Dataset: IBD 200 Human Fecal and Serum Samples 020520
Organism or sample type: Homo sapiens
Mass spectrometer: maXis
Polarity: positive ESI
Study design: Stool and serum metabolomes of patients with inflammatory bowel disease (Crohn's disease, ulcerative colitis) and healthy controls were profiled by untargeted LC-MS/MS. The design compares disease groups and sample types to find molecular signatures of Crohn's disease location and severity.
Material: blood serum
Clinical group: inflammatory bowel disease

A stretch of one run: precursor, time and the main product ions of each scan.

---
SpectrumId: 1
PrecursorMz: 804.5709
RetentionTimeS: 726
peaks:
  86.0966: 3
  125.0004: 2
  146.9808: 8
  184.0730: 100
  185.0762: 3
  603.5395: 2
  621.4857: 7
  622.4911: 3
  623.4950: 2
  625.5154: 4
  745.4821: 7
  746.4822: 4
  749.5095: 6
  750.5088: 3

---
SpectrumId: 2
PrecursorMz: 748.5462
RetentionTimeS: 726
peaks:
  120.9635: 8
  171.1106: 7
  184.0726: 100
  185.0766: 9
  359.2589: 27
  361.2705: 17
  362.2726: 8
  388.2563: 6
  389.3047: 27
  390.2780: 8
  603.5427: 6
  604.5366: 8
  605.5441: 21
  609.4985: 7

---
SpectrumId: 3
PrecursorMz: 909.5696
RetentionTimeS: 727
peaks:
  216.9261: 2
  283.0190: 100
  284.0236: 7
  285.0234: 2
  341.3060: 3
  443.2600: 2
  627.5359: 10
  628.5378: 6
  649.5167: 25
  650.5187: 10
  651.5256: 7
  842.5524: 2
  843.5989: 2
  907.5335: 3

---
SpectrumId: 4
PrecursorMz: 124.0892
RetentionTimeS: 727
peaks:
  64.9278: 10
  66.0440: 6
  77.0374: 38
  78.0356: 8
  79.0529: 33
  80.0589: 9
  92.0485: 13
  105.0445: 7
  106.0642: 100
  107.0712: 30
  120.0803: 18
  121.0873: 57
  122.0945: 44

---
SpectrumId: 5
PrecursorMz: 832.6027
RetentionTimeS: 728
peaks:
  86.0956: 15
  146.9815: 38
  184.0730: 20
  627.5364: 13
  647.5029: 11
  649.5161: 95
  650.5193: 44
  651.5207: 10
  771.4914: 9
  773.5088: 100
  774.5132: 47
  775.5175: 14
  776.5934: 8
  830.5681: 18

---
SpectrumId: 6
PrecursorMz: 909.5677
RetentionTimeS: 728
peaks:
  265.0096: 1
  283.0180: 100
  284.0210: 6
  285.0262: 1
  341.3058: 3
  443.2524: 1
  627.5347: 10
  628.5351: 4
  629.5422: 2
  649.5154: 22
  650.5205: 7
  651.5264: 3
  667.5284: 2
  907.5307: 3

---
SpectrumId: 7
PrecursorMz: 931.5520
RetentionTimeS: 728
peaks:
  158.9612: 2
  283.0168: 7
  286.9901: 100
  287.9935: 9
  304.9977: 5
  306.0000: 3
  647.2689: 2
  774.5205: 2
  794.5670: 3
  796.5916: 2
  808.5666: 3
  832.5836: 5
  833.5922: 3
  929.5093: 7

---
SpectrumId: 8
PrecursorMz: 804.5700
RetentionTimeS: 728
peaks:
  86.0966: 4
  146.9812: 13
  184.0729: 100
  185.0745: 3
  603.5309: 3
  621.4852: 10
  622.4850: 4
  623.5018: 3
  625.5167: 9
  626.5264: 2
  745.4783: 11
  746.4791: 4
  749.5078: 9
  750.5118: 4

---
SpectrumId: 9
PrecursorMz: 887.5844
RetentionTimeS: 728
peaks:
  203.1802: 5
  226.9495: 5
  267.2640: 4
  283.0189: 26
  341.3044: 24
  342.3077: 7
  627.5348: 100
  628.5363: 36
  629.5458: 22
  630.5551: 5
  816.5913: 8
  832.5833: 7
  833.5788: 4
  885.5477: 10

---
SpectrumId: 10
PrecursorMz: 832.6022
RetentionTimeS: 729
peaks:
  86.0961: 14
  146.9817: 36
  184.0721: 11
  226.9501: 9
  627.5374: 13
  647.4990: 9
  649.5167: 100
  650.5197: 44
  651.5245: 11
  771.4952: 7
  773.5084: 92
  774.5125: 47
  775.5134: 11
  830.5662: 11

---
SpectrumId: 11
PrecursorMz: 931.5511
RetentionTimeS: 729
peaks:
  158.9654: 6
  226.9524: 24
  286.9903: 100
  304.9990: 8
  336.9239: 8
  362.9223: 7
  430.9113: 11
  485.1970: 6
  488.8883: 6
  608.8812: 5
  711.5521: 6
  832.5922: 17
  833.5768: 6
  834.5906: 5

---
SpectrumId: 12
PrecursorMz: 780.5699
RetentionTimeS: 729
peaks:
  86.0956: 6
  146.9809: 26
  184.0725: 100
  185.0752: 4
  226.9497: 8
  575.5022: 13
  576.5048: 4
  597.4866: 28
  598.4860: 12
  599.4958: 7
  652.4724: 3
  721.4773: 25
  722.4818: 13
  723.4930: 5

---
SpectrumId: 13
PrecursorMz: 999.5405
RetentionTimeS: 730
peaks:
  90.9738: 7
  226.9511: 43
  308.9708: 15
  362.9251: 6
  430.9121: 8
  498.8947: 10
  524.8256: 11
  660.7940: 12
  808.5936: 9
  832.5830: 38
  833.5973: 7
  931.5259: 100
  932.5305: 51
  933.5505: 23

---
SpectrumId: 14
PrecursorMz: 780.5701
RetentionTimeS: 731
peaks:
  86.0962: 7
  146.9809: 40
  184.0727: 100
  185.0760: 6
  226.9514: 4
  575.5043: 13
  576.5056: 5
  597.4839: 28
  598.4883: 16
  599.4955: 5
  711.5425: 4
  721.4755: 36
  722.4817: 11
  723.4900: 7

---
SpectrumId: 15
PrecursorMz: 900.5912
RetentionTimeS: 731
peaks:
  86.0951: 5
  158.9648: 5
  226.9529: 12
  649.5101: 8
  650.5210: 4
  773.5087: 19
  774.5258: 10
  781.5635: 5
  830.5753: 7
  831.5752: 5
  832.5811: 100
  833.5861: 50
  834.5858: 15
  835.6740: 5

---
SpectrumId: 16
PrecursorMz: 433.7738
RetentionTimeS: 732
peaks:
  86.0954: 43
  124.9993: 21
  163.0135: 20
  181.0268: 19
  182.9936: 18
  184.0740: 100
  185.0099: 13
  203.0076: 12
  213.0215: 22
  223.0263: 14
  235.0319: 11
  241.0397: 14
  358.1686: 28
  359.1691: 35

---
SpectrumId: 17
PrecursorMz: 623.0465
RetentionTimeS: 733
peaks:
  329.9611: 5
  331.9551: 6
  351.9634: 8
  393.9729: 21
  413.9803: 8
  415.9708: 12
  455.9845: 16
  457.9861: 6
  475.9977: 15
  477.9883: 31
  478.9884: 6
  540.0056: 100
  541.0079: 10
  558.0140: 19

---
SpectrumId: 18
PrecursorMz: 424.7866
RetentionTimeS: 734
peaks:
  86.0954: 5
  124.9999: 5
  163.0148: 9
  214.9151: 8
  232.9266: 5
  250.9362: 5
  323.2231: 4
  343.1943: 100
  344.1971: 16
  345.2098: 5
  361.2046: 16
  362.2052: 4
  369.2049: 3
  380.8987: 4

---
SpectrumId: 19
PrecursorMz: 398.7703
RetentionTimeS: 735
peaks:
  86.0947: 9
  124.9988: 9
  181.0274: 9
  184.0693: 8
  188.9166: 11
  214.9198: 10
  295.1976: 9
  313.2086: 12
  319.1942: 100
  320.1959: 19
  331.2143: 11
  337.2036: 96
  338.2088: 21
  339.2148: 10

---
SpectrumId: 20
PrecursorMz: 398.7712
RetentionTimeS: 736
peaks:
  115.9617: 20
  124.9999: 19
  163.0128: 12
  166.0621: 10
  188.9150: 16
  214.9157: 26
  232.9272: 15
  319.1938: 100
  320.1981: 21
  321.2089: 13
  331.2144: 17
  337.2082: 93
  338.2096: 36
  339.2220: 20
